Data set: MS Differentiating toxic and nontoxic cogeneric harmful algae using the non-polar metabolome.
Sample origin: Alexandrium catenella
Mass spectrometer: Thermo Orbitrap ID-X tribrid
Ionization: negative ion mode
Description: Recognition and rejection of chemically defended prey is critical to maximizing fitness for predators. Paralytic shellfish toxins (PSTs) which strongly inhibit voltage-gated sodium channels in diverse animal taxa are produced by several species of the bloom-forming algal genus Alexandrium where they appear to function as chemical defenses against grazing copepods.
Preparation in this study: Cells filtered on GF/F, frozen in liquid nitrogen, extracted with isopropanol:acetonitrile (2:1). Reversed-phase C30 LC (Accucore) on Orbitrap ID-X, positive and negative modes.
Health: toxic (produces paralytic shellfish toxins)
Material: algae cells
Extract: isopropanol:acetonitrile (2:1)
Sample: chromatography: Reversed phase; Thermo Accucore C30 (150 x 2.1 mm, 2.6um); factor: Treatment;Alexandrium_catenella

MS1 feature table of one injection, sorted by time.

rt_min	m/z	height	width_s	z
7.94	359.065	8.2e4	8	-
7.96	351.008	7.4e4	6	-
7.98	383.014	8.0e4	28	-
8.00	593.082	1.0e5	6	-
8.01	452.923	1.0e5	7	-
8.01	158.975	7.7e4	7	-
8.03	1390.008	1.1e5	4	1
8.04	351.008	7.1e4	4	-
8.07	323.013	1.5e5	122	-
8.07	1227.861	1.0e5	4	1
8.07	368.999	9.1e4	11	-
8.10	259.002	1.7e5	121	-
8.10	351.008	1.2e5	10	-
8.10	248.996	7.4e4	173	-
8.11	1478.011	7.1e4	3	1
8.12	419.032	1.3e5	131	-
8.12	401.005	9.4e4	15	-
8.13	337.029	1.2e5	120	-
8.13	515.016	9.3e4	55	-
8.14	363.024	8.5e4	41	-
8.17	308.998	1.4e5	146	-
8.18	291.008	1.5e5	148	-
8.18	226.995	1.1e5	41	-
8.18	418.996	8.3e4	41	-
8.19	355.019	1.6e5	151	-
8.19	356.998	7.4e4	13	-
8.20	452.923	1.0e5	5	-
8.21	384.935	1.6e5	4	-
8.21	615.044	8.7e4	103	-
8.23	437.043	1.1e5	22	-
8.23	176.998	8.2e4	114	-
8.23	351.008	8.0e4	6	-
8.23	383.014	7.4e4	16	-
8.23	401.005	7.3e4	5	-
8.24	257.052	3.0e5	20	-
8.25	975.766	1.1e5	6	1
8.27	949.751	2.7e5	6	1
8.31	303.057	9.8e4	8	-
8.32	479.091	1.5e5	22	-
8.36	351.008	9.1e4	21	-
